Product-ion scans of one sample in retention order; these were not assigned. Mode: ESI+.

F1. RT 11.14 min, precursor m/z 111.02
#Ion m/z, RA
88.0047, 999
97.0099, 377

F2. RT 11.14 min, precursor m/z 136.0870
#Ion m/z, RA
82.0653, 18
83.0608, 32
94.0482, 14
95.0608, 334
96.0687, 168
109.0765, 282
119.0605, 72
121.1010, 27
136.0869, 999

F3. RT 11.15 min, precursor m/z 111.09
#Ion m/z, RA
88.0047, 999
97.0099, 282
111.0919, 829

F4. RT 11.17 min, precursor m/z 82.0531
#Ion m/z, RA
81.0453, 404
82.0486, 348
82.0532, 999
82.0655, 493
82.0933, 35

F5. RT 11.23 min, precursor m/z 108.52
#Ion m/z, RA
80.0502, 239
81.0703, 999
82.0656, 579

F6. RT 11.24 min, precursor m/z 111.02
#Ion m/z, RA
88.0047, 999
97.0099, 414

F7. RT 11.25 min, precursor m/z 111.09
#Ion m/z, RA
88.0048, 999
97.0099, 412
111.0919, 725

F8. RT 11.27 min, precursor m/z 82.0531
#Ion m/z, RA
81.0453, 446
82.0487, 359
82.0532, 999
82.0657, 472

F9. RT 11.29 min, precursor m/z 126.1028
#Ion m/z, RA
82.0657, 78
83.0609, 50
84.0562, 96
84.0813, 76
85.0401, 39
85.0765, 382
86.0843, 166
98.0716, 26
99.0921, 37
109.0763, 448
126.1026, 999

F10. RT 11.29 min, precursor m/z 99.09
#Ion m/z, RA
81.0704, 235
82.0657, 999
88.0048, 298
97.0101, 87
99.0921, 264

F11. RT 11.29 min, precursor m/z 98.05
#Ion m/z, RA
81.0453, 593
87.0044, 38
98.0479, 999

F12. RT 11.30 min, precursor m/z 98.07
#Ion m/z, RA
81.0453, 239
98.0718, 999

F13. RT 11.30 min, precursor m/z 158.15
#Ion m/z, RA
87.0559, 242
95.0246, 11
102.0916, 254
158.1539, 999

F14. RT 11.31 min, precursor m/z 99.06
#Ion m/z, RA
81.0705, 260
82.0656, 999
88.0047, 398
97.0099, 125

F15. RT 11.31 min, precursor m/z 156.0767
#Ion m/z, RA
98.0479, 935
110.0715, 999
114.0665, 192
139.0739, 909
156.0762, 49

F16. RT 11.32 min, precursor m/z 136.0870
#Ion m/z, RA
83.0606, 20
93.0453, 18
93.0699, 17
95.0609, 321
96.0686, 209
99.9249, 15
109.0764, 222
119.0606, 29
121.0639, 19
136.0869, 999

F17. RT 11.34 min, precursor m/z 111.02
#Ion m/z, RA
88.0047, 999
97.0099, 313

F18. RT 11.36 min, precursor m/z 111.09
#Ion m/z, RA
88.0048, 999
97.0100, 287
111.0920, 641

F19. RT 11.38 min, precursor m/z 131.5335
#Ion m/z, RA
88.0047, 999
97.0099, 267
115.9643, 298
116.9721, 76

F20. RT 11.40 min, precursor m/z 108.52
#Ion m/z, RA
81.0451, 196
81.0705, 999
82.0657, 680

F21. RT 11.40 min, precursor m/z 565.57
#Ion m/z, RA
281.2949, 214
282.2787, 914
299.3055, 110
309.3257, 219
310.3100, 999
327.3360, 120

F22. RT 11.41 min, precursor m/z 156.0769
#Ion m/z, RA
98.0479, 559
110.0715, 999
114.0661, 155
139.0740, 557
156.0780, 76

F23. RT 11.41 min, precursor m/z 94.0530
#Ion m/z, RA
87.0991, 175
94.0529, 999

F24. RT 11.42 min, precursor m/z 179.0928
#Ion m/z, RA
95.0608, 175
137.0822, 999
179.0927, 166

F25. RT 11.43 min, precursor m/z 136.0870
#Ion m/z, RA
83.0610, 20
91.0546, 16
93.0705, 16
95.0610, 312
96.0686, 193
109.0763, 202
119.0607, 64
136.0870, 999

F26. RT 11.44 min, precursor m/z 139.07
#Ion m/z, RA
83.0496, 91
97.0644, 86
98.0479, 999
98.0718, 94
98.9616, 108
115.9642, 247
116.9721, 775
121.0285, 283
122.0716, 138

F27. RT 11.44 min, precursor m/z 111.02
#Ion m/z, RA
88.0047, 999
97.0099, 429

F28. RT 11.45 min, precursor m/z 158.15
#Ion m/z, RA
87.0558, 237
102.0917, 241
158.1539, 999

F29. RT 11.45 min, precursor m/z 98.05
#Ion m/z, RA
81.0453, 575
87.0042, 30
98.0480, 999

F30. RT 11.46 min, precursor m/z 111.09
#Ion m/z, RA
88.0047, 999
97.0099, 374
111.0919, 482

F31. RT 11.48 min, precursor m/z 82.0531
#Ion m/z, RA
81.0454, 360
82.0486, 296
82.0531, 999
82.0656, 480

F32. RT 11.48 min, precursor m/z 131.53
#Ion m/z, RA
88.0048, 999
97.0099, 295
115.9643, 283
116.9722, 57

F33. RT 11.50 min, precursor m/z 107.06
#Ion m/z, RA
80.0500, 202
91.0546, 322
95.0496, 65
105.0702, 167
107.0607, 999

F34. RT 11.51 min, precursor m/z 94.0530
#Ion m/z, RA
93.0453, 100
94.0415, 218
94.0529, 202
94.0655, 999

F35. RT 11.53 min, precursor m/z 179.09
#Ion m/z, RA
95.0608, 168
137.0821, 999
179.0927, 175

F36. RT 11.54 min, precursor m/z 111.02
#Ion m/z, RA
88.0047, 999
97.0099, 389

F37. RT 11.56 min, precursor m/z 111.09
#Ion m/z, RA
88.0047, 999
97.0099, 414
111.0919, 629

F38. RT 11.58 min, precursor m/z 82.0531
#Ion m/z, RA
81.0454, 356
82.0486, 299
82.0531, 999
82.0657, 410

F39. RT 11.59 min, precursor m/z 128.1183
#Ion m/z, RA
85.0766, 128
86.0606, 52
111.0920, 999
128.1183, 120

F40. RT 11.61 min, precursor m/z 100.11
#Ion m/z, RA
83.0861, 999
88.0048, 86
89.0024, 122
98.0076, 46
100.1124, 370

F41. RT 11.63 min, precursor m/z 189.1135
#Ion m/z, RA
107.0607, 436
118.9494, 59
119.9571, 39
120.9647, 30
148.0868, 673
189.1135, 999

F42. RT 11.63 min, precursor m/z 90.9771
#Ion m/z, RA
84.9462, 146
86.9416, 48
88.0047, 999
89.0024, 433

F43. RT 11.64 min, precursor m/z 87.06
#Ion m/z, RA
85.0074, 999

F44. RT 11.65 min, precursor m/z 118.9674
#Ion m/z, RA
83.9304, 59
85.0073, 999
85.9465, 46
89.0025, 88
91.0547, 779
94.0128, 116
95.9446, 98
100.9572, 99
113.9643, 86
118.9677, 766

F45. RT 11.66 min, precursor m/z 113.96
#Ion m/z, RA
90.9482, 554
91.0010, 84
113.9639, 999

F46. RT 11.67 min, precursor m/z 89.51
#Ion m/z, RA
87.0045, 999

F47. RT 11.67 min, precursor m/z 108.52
#Ion m/z, RA
85.0073, 110
86.0069, 999
95.0119, 58

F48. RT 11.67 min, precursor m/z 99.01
#Ion m/z, RA
87.0046, 999
88.0047, 405
90.9481, 88
97.0100, 96

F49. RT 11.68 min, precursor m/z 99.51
#Ion m/z, RA
87.0046, 50
88.0047, 999
97.0100, 314

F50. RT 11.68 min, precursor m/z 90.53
#Ion m/z, RA
84.9462, 163
87.0046, 88
88.0047, 999

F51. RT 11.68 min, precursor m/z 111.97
#Ion m/z, RA
88.0047, 64
89.0024, 999
98.0076, 351
111.9686, 40

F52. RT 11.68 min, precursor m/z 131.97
#Ion m/z, RA
86.0969, 42
88.0047, 922
89.0024, 272
90.9037, 857
90.9482, 175
97.0099, 347
98.0076, 102
100.0147, 73
113.9639, 999
115.9643, 355
116.9726, 59
117.9597, 118
121.9664, 103
122.0195, 75

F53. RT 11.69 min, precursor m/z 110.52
#Ion m/z, RA
87.0045, 999
88.0046, 190
96.0097, 42
97.0099, 63

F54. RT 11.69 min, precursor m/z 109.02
#Ion m/z, RA
86.0069, 999
95.0122, 55

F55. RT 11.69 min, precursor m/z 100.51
#Ion m/z, RA
89.0024, 999
98.0076, 371

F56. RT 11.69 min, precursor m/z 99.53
#Ion m/z, RA
87.0046, 87
88.0047, 999
97.0099, 350

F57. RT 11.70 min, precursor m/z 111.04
#Ion m/z, RA
87.0046, 159
88.0047, 999
97.0099, 320

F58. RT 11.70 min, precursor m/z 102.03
#Ion m/z, RA
81.9961, 42
88.0237, 999
90.0012, 583
91.0011, 278
99.0064, 210
100.0064, 68

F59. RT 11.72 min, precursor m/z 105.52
#Ion m/z, RA
84.9600, 728
87.0045, 999
88.0762, 684
90.9482, 556
94.0123, 623
97.0084, 99

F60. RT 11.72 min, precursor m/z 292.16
#Ion m/z, RA
184.8850, 246
186.1326, 50
189.0532, 49
193.9374, 53
201.8868, 260
202.8954, 51
205.2257, 43
219.8981, 90
228.8738, 999
246.8837, 480
268.8679, 101
269.0567, 231

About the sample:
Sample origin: Streptomyces albus
MS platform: Q Exactive
Study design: Streptomyces albus ATCC 21838 was grown on ISP2 agar and extracted with butanol and methanol to profile its metabolites.
Preparation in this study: Grown on ISP2 agar for 6 days; extracted with butanol or methanol; analysed on a Q Exactive.
Medium: ISP2 agar
Strain: ATCC 21838
Extract: methanol
Time: 6 days
Data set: Streptomyces albus ATCC 21838
Accession: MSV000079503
